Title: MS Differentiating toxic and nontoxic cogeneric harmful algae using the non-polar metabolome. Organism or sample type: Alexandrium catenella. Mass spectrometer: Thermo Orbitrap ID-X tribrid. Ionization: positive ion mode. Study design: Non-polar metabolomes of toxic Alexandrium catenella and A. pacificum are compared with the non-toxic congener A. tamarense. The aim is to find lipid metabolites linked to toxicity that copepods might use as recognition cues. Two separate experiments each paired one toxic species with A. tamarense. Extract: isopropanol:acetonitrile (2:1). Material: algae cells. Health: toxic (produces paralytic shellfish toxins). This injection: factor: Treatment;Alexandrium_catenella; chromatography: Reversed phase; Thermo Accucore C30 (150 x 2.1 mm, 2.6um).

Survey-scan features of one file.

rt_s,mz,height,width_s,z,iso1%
150,760.536,7.9e5,7,1,39
150,384.347,7.5e5,12,-,-
150,640.500,4.2e5,4,1,37
150,450.379,4.0e5,3,-,-
150,802.479,3.9e5,3,-,-
150,846.609,3.4e6,5,1,57
150,566.463,6.7e5,3,1,39
150,810.549,4.0e5,6,-,-
151,652.500,1.5e6,3,1,37
151,510.436,1.3e6,3,1,30
151,848.588,1.1e6,4,-,-
151,473.431,1.0e6,7,-,-
151,844.594,8.0e5,3,-,-
151,784.476,4.8e5,3,1,49
151,487.447,4.4e5,8,-,-
151,626.429,4.1e5,4,-,-
151,431.384,4.2e6,8,1,26
151,868.570,2.0e6,4,1,63
151,756.541,1.2e6,3,1,45
151,429.405,5.3e5,8,1,36
151,244.191,4.6e5,9,-,-
151,596.473,4.3e5,4,1,40
152,780.541,1.4e6,3,1,54
152,742.583,5.3e5,3,1,47
152,728.510,4.5e5,6,-,-
153,852.620,1.4e6,3,1,56
153,466.410,1.3e6,3,1,28
153,819.523,5.6e5,4,-,-
153,716.510,5.1e5,3,-,-
153,666.515,4.2e5,3,-,-
153,786.492,4.1e5,2,1,54
153,386.327,4.0e5,3,-,-
154,608.473,8.1e5,4,1,39
154,522.436,6.8e5,3,1,33
154,312.326,2.3e6,3,1,23
154,522.204,6.3e5,3,1,21
154,422.384,6.1e5,3,1,24
154,836.544,6.0e5,7,1,45
155,830.578,2.5e6,5,1,60
155,926.636,1.6e6,4,1,70
155,802.477,6.3e5,4,1,41
155,700.455,5.3e5,3,1,38
155,850.604,4.8e5,6,1,72
155,1019.495,4.1e5,4,-,-
155,445.120,4.1e5,3,-,-
155,584.418,1.2e6,7,1,28
155,972.549,7.7e5,4,1,49
155,605.420,5.1e5,4,-,-
155,967.481,4.1e5,4,1,42
156,1875.071,4.4e6,3,1,119
156,409.452,3.9e6,4,1,30
156,728.567,3.4e6,3,1,44
156,974.583,3.2e6,3,1,64
156,848.588,1.9e6,3,-,-
156,822.529,1.6e6,9,1,71
156,830.563,1.2e6,3,1,54
156,1880.026,9.7e5,3,1,107
156,813.536,9.5e5,3,1,34
156,922.560,9.3e5,9,1,50
156,835.518,6.3e5,2,-,-
156,896.555,5.6e5,5,1,58
156,846.573,1.6e6,4,1,60
156,802.547,1.0e6,4,1,45
156,776.568,9.3e5,5,1,47
156,546.437,7.1e5,3,1,34
156,1016.631,6.1e5,3,1,73
156,564.447,4.8e5,3,1,32
156,990.643,4.6e5,8,1,65
156,698.424,3.9e5,3,-,-
157,756.562,9.5e5,4,1,48
157,828.547,5.6e5,3,1,59
157,378.358,3.9e5,4,-,-
158,455.334,1.4e6,3,1,29
158,806.557,1.1e6,3,1,60
158,762.552,9.7e5,3,1,48
158,385.390,8.5e5,3,-,-
158,437.346,7.7e5,3,-,-
158,856.578,6.8e5,3,1,39
158,654.515,4.9e5,3,1,48
158,643.436,4.6e5,3,1,42
158,442.473,3.5e6,3,1,31
158,363.335,2.0e6,3,-,-
158,843.558,2.0e6,3,1,43
158,704.510,1.5e6,3,1,44
158,806.534,1.4e6,3,1,51
158,703.680,1.1e6,2,1,54
158,786.594,6.1e5,3,1,47
158,414.442,5.6e5,2,-,-
158,737.568,4.9e5,3,1,43
158,848.513,4.9e5,3,-,-
158,386.411,4.3e5,3,-,-
158,342.350,4.1e5,3,-,-
159,284.295,1.8e6,3,1,14
159,702.214,1.5e6,3,1,55
159,753.612,8.2e5,3,1,46
159,936.569,7.0e5,3,1,59
159,610.489,4.1e5,4,1,39
159,877.543,4.1e5,4,-,-
159,1884.057,1.0e6,4,-,-
159,1886.064,6.4e5,4,-,-
159,742.568,5.2e5,4,1,56
159,816.563,5.1e5,5,-,-
160,974.564,8.1e5,6,-,-
160,733.465,5.7e5,4,1,47
160,870.568,5.1e5,4,-,-
160,855.639,5.0e5,4,-,-
160,726.552,3.7e6,4,1,42
160,976.599,3.0e6,4,1,64
160,728.510,2.1e6,3,1,45
160,868.570,1.7e6,4,-,-
160,1018.646,7.0e5,4,1,62
160,878.672,6.8e5,4,1,65
160,1032.662,6.0e5,4,1,66
160,970.698,5.5e5,4,1,75
160,333.242,5.3e5,3,-,-
160,756.541,4.9e5,5,1,54
160,870.631,4.5e5,4,1,58
160,970.661,4.4e5,3,1,37
160,969.497,4.1e5,4,1,61
161,1709.011,1.7e6,3,1,102
161,607.436,8.6e5,4,1,43
161,766.547,4.9e5,4,-,-
161,846.609,4.3e6,8,1,60
161,1885.061,9.8e5,4,-,-
161,698.542,8.6e5,4,-,-
161,532.421,8.3e5,3,1,31
161,862.641,5.2e5,4,1,62
161,896.646,4.9e5,7,1,69
161,884.565,4.8e5,5,1,54
161,975.567,4.0e5,5,-,-
162,368.425,4.3e6,4,1,26
162,748.536,3.8e6,3,1,54
162,828.599,3.6e6,3,1,55
162,902.509,1.2e6,3,1,34
162,515.394,9.0e5,3,1,24
162,593.442,6.9e5,4,1,36
162,537.376,6.7e5,4,-,-
162,798.588,5.0e5,4,1,40
162,900.599,4.8e5,6,1,66
162,655.489,4.7e5,3,-,-
162,808.572,4.6e5,3,1,35
162,628.478,3.3e6,4,1,35
162,800.567,1.5e6,3,1,51
162,712.572,8.7e5,3,1,45
162,724.557,6.0e5,3,1,63
163,416.373,4.4e6,3,1,26
163,436.342,3.7e6,3,1,29
163,583.415,3.1e6,4,1,46
163,393.298,2.9e6,3,1,20
163,656.510,1.7e6,3,1,37
163,478.389,1.6e6,3,1,35
163,388.342,1.2e6,8,-,-
163,698.557,1.2e6,3,1,40
163,654.515,1.1e6,3,1,37
163,492.405,9.7e5,3,1,36
163,458.420,9.3e5,4,1,22
163,978.667,8.9e5,4,1,77
163,783.575,6.7e5,2,1,47
163,770.557,6.5e5,4,1,48
163,803.544,6.0e5,3,-,-
163,472.436,5.2e5,4,-,-
164,866.635,3.9e6,3,1,58
164,413.266,3.2e6,3,1,28
164,730.583,2.2e6,4,1,46
164,633.434,1.5e6,4,1,38
164,434.384,1.0e6,3,1,25
164,730.526,9.9e5,4,1,46
164,259.190,7.7e5,6,-,-
164,279.159,5.9e5,6,-,-
164,816.589,5.2e5,3,-,-
164,952.651,4.2e5,18,-,-
164,864.656,2.9e6,4,1,54
164,769.574,2.4e6,2,-,-
164,746.596,2.4e6,3,-,-
164,741.640,1.7e6,3,-,-
164,764.606,1.5e6,3,-,-
164,759.651,1.4e6,3,-,-
164,625.425,9.1e5,6,1,50
164,770.668,8.8e5,2,-,-
164,610.489,7.0e5,3,1,33
164,768.578,6.1e5,2,-,-
164,788.678,5.7e5,2,-,-
164,686.520,4.1e5,3,-,-
165,708.416,3.2e6,3,1,38
165,621.311,2.9e6,3,1,36
165,643.293,2.9e6,2,1,33
165,666.369,2.4e6,3,1,37
165,722.431,2.2e6,3,1,47
165,739.606,1.5e6,2,1,40
165,402.339,1.3e6,2,-,-
165,714.552,1.0e6,4,1,40
165,702.552,7.9e5,3,1,29
165,359.316,7.2e5,4,-,-
165,376.342,7.1e5,2,-,-
165,647.449,6.4e5,2,-,-
165,782.485,4.5e5,5,1,62
165,341.305,4.5e5,3,-,-
165,396.347,1.8e6,3,1,22
165,578.445,1.7e6,3,1,38
165,772.500,1.1e6,4,1,53
